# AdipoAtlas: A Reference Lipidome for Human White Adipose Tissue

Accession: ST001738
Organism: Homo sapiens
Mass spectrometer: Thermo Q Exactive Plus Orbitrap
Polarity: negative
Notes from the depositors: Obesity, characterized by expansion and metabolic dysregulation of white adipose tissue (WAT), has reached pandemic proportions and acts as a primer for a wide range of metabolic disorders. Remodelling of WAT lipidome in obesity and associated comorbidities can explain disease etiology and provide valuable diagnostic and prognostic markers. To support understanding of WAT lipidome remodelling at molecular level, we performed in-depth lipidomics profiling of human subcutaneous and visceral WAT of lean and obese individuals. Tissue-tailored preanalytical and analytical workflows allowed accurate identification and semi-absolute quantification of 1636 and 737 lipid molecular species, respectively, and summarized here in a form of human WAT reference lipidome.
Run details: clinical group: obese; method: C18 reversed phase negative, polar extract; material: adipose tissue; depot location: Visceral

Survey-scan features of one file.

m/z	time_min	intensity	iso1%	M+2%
184.007	17.45	2.0e5	-	-
762.565	17.45	1.2e5	-	-
226.966	17.47	9.5e4	-	-
134.865	17.48	8.4e5	-	-
536.503	17.48	1.5e5	41	7
948.555	17.48	4.5e4	-	-
650.497	17.49	2.2e5	46	8
990.526	17.49	4.4e4	64	-
572.481	17.50	1.2e6	33	28
854.552	17.50	3.8e5	50	-
599.500	17.50	2.8e5	37	-
816.576	17.50	2.2e5	48	12
774.544	17.50	1.9e5	-	-
608.506	17.50	1.5e5	26	8
880.568	17.50	1.3e5	48	-
922.540	17.50	1.0e5	54	-
814.560	17.50	9.4e4	34	-
626.536	17.50	8.8e4	44	-
906.583	17.50	5.8e4	49	-
763.568	17.50	5.7e4	37	-
696.487	17.50	5.6e4	-	-
108.935	17.52	1.2e5	-	-
160.976	17.53	5.5e4	-	-
856.558	17.55	4.5e4	-	-
880.606	17.55	4.2e4	-	-
362.941	17.56	4.7e4	-	-
139.007	17.57	2.0e5	-	-
310.931	17.57	1.3e5	-	-
822.565	17.57	4.1e4	-	-
206.972	17.58	1.7e5	-	-
226.966	17.58	1.2e5	-	-
316.947	17.58	1.8e5	-	-
115.920	17.59	1.8e5	-	-
108.935	17.59	1.3e5	-	-
164.927	17.59	4.2e4	-	-
248.960	17.60	3.0e5	-	-
242.943	17.60	2.7e5	6	-
834.487	17.60	1.6e5	-	-
855.594	17.60	1.3e5	-	-
902.474	17.60	7.0e4	49	18
384.935	17.60	6.7e4	-	-
768.506	17.60	6.6e4	18	-
294.953	17.60	5.5e4	-	-
828.470	17.60	4.6e4	-	-
446.905	17.60	4.3e4	-	-
134.865	17.61	8.5e5	-	-
134.866	17.61	5.1e5	-	-
139.007	17.61	1.9e5	-	-
102.957	17.61	5.5e4	-	-
378.918	17.63	9.7e4	-	-
160.976	17.64	6.7e4	-	-
766.500	17.65	4.9e5	48	-
629.510	17.65	2.4e5	37	9
792.516	17.65	1.7e5	49	-
239.059	17.65	1.0e5	-	-
835.491	17.65	8.7e4	25	-
726.498	17.65	7.9e4	-	-
598.497	17.65	6.2e4	-	-
860.503	17.65	5.4e4	-	-
313.078	17.65	4.5e4	-	-
756.471	17.65	4.2e4	-	-
608.526	17.66	6.9e5	43	8
814.597	17.66	5.5e5	52	13
878.591	17.66	3.3e5	49	-
680.508	17.66	3.1e5	48	12
184.007	17.66	1.9e5	-	-
742.539	17.66	1.1e5	-	-
766.538	17.66	8.8e4	56	-
638.516	17.66	7.2e4	42	-
882.584	17.66	7.0e4	50	-
934.646	17.66	4.8e4	45	-
824.581	17.66	4.6e4	52	-
165.040	17.66	4.5e4	-	-
656.546	17.67	9.7e4	41	18
1266.033	17.67	9.1e4	85	-
856.568	17.67	8.5e4	54	-
863.564	17.67	4.4e4	58	-
788.581	17.68	7.6e5	49	-
792.554	17.68	2.4e5	47	-
206.972	17.68	1.7e5	-	-
728.523	17.68	4.5e4	-	-
911.571	17.69	4.7e4	41	-
139.007	17.70	1.8e5	-	-
844.587	17.70	6.9e4	27	-
790.587	17.71	1.1e5	-	-
843.583	17.72	1.6e5	-	-
846.547	17.74	2.6e5	-	-
737.531	17.74	1.0e5	-	-
914.534	17.74	5.1e4	-	-
778.601	17.75	4.3e4	-	-
213.078	17.78	1.9e5	-	-
776.600	17.79	9.0e5	26	-
112.985	17.80	1.0e6	-	-
134.865	17.80	4.4e5	-	-
112.985	17.82	9.8e5	-	-
790.539	17.82	1.3e5	52	-
794.546	17.82	9.5e4	-	-
827.627	17.82	4.8e4	54	-
715.572	17.82	4.3e4	-	-
201.146	17.82	4.2e4	-	-
